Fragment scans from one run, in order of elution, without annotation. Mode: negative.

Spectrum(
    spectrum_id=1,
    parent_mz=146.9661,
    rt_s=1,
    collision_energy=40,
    mz=[61.988,52.523,133.273,52.095,116.702,60.856,134.774,70.141,67.712,139.607],
    intensity=[1.00,0.04,0.04,0.03,0.03,0.03,0.03,0.03,0.03,0.03]
)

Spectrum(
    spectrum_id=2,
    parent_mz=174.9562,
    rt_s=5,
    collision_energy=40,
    mz=[146.961,118.966,174.956],
    intensity=[1.00,0.58,0.08]
)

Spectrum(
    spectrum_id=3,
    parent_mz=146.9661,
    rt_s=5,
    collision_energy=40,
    mz=[61.988,118.967,119.112],
    intensity=[1.00,0.04,0.04]
)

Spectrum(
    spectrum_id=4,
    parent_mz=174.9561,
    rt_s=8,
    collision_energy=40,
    mz=[146.961,118.966,174.956],
    intensity=[1.00,0.50,0.06]
)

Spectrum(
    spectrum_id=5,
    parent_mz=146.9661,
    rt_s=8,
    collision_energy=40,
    mz=[61.988,96.074,122.119,110.894,52.898,106.995],
    intensity=[1.00,0.04,0.04,0.03,0.03,0.03]
)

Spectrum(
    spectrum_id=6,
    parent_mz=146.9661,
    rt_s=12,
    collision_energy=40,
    mz=[61.988,123.216,80.041,140.259,54.593,51.240,118.966,136.488,123.803,119.669],
    intensity=[1.00,0.04,0.04,0.04,0.04,0.03,0.03,0.03,0.03,0.03]
)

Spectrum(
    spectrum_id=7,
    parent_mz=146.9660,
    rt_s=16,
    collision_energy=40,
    mz=[61.988,129.983,133.058,114.896,54.064,71.932,95.068],
    intensity=[1.00,0.03,0.03,0.03,0.03,0.03,0.03]
)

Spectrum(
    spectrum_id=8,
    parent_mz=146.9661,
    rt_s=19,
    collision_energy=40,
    mz=[61.988,118.966,129.200,129.289,79.258,108.271,70.531,131.127,79.853,70.120],
    intensity=[1.00,0.05,0.04,0.04,0.04,0.04,0.04,0.04,0.04,0.03]
)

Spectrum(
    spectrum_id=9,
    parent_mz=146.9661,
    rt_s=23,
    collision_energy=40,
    mz=[61.988,117.672,51.152,74.543,56.333,82.392,64.621],
    intensity=[1.00,0.04,0.03,0.03,0.03,0.03,0.03]
)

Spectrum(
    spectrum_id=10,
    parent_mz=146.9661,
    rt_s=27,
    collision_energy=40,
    mz=[61.988,117.973,81.064,98.987],
    intensity=[1.00,0.04,0.04,0.04]
)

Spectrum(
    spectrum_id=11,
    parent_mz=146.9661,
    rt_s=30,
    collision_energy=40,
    mz=[61.988,57.021,73.950,103.892],
    intensity=[1.00,0.04,0.04,0.04]
)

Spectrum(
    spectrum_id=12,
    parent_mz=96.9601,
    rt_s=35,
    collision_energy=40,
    mz=[78.959,96.960,79.957],
    intensity=[1.00,0.83,0.05]
)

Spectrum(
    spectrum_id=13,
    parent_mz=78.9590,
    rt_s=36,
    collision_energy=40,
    mz=[78.959,78.911,79.005],
    intensity=[1.00,0.01,0.01]
)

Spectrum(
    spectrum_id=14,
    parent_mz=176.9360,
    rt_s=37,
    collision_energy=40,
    mz=[78.959,158.926,176.936],
    intensity=[1.00,0.21,0.15]
)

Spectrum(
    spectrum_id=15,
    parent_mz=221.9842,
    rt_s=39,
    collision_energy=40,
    mz=[124.008,79.957],
    intensity=[1.00,0.13]
)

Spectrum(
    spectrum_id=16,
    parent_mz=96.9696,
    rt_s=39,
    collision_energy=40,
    mz=[78.959,96.970],
    intensity=[1.00,0.12]
)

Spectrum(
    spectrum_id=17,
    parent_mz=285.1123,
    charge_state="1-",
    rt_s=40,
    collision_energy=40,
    mz=[124.007,79.957],
    intensity=[1.00,0.12]
)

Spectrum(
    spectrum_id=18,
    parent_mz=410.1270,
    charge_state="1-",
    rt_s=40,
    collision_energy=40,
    mz=[124.008,79.957],
    intensity=[1.00,0.11]
)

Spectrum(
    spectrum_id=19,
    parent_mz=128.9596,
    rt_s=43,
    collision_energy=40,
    mz=[88.040,118.831,114.670,99.533,78.452,72.383,60.167],
    intensity=[1.00,0.29,0.26,0.25,0.22,0.22,0.22]
)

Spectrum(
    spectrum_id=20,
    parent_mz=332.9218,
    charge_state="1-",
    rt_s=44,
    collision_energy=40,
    mz=[112.986,180.973],
    intensity=[1.00,0.06]
)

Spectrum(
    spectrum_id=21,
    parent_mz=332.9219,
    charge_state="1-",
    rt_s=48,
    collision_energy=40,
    mz=[112.986,180.973],
    intensity=[1.00,0.08]
)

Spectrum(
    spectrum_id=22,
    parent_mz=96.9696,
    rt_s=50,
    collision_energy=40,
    mz=[78.959,96.970],
    intensity=[1.00,0.11]
)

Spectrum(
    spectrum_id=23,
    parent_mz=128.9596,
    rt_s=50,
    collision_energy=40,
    mz=[89.024,118.998,88.875,65.961],
    intensity=[1.00,0.85,0.74,0.74]
)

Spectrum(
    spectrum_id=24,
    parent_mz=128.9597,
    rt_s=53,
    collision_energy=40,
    mz=[70.039,89.024,119.891,109.092],
    intensity=[1.00,0.87,0.77,0.76]
)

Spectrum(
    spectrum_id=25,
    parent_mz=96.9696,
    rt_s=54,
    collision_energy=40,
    mz=[78.959,96.970],
    intensity=[1.00,0.13]
)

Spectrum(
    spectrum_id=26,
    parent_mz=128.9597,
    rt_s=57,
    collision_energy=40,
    mz=[65.096,74.079,66.909,81.059],
    intensity=[1.00,0.87,0.86,0.82]
)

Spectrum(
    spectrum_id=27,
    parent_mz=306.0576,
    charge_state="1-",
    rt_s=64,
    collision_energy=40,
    mz=[61.988,204.316,250.477,191.761,94.332],
    intensity=[1.00,0.03,0.03,0.03,0.03]
)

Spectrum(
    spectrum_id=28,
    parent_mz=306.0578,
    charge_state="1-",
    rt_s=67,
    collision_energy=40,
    mz=[61.988],
    intensity=[1.00]
)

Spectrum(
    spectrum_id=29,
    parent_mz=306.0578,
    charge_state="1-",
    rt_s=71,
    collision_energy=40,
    mz=[61.988],
    intensity=[1.00]
)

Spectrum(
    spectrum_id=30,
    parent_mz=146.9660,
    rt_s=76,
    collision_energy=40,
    mz=[61.988,103.126,121.855,115.066],
    intensity=[1.00,0.05,0.05,0.05]
)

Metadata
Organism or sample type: Mus musculus
Instrument: Thermo Q Exactive HF hybrid Orbitrap
Method: negative mode, BEH C18
Treatment: cold exposure 4 C
Material: brown adipose tissue
Genotype: wild type
Time: 2 days
Data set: Paracrine stimulation of brown adipose tissue vascularization by adipocyte O-GlcNAc signaling
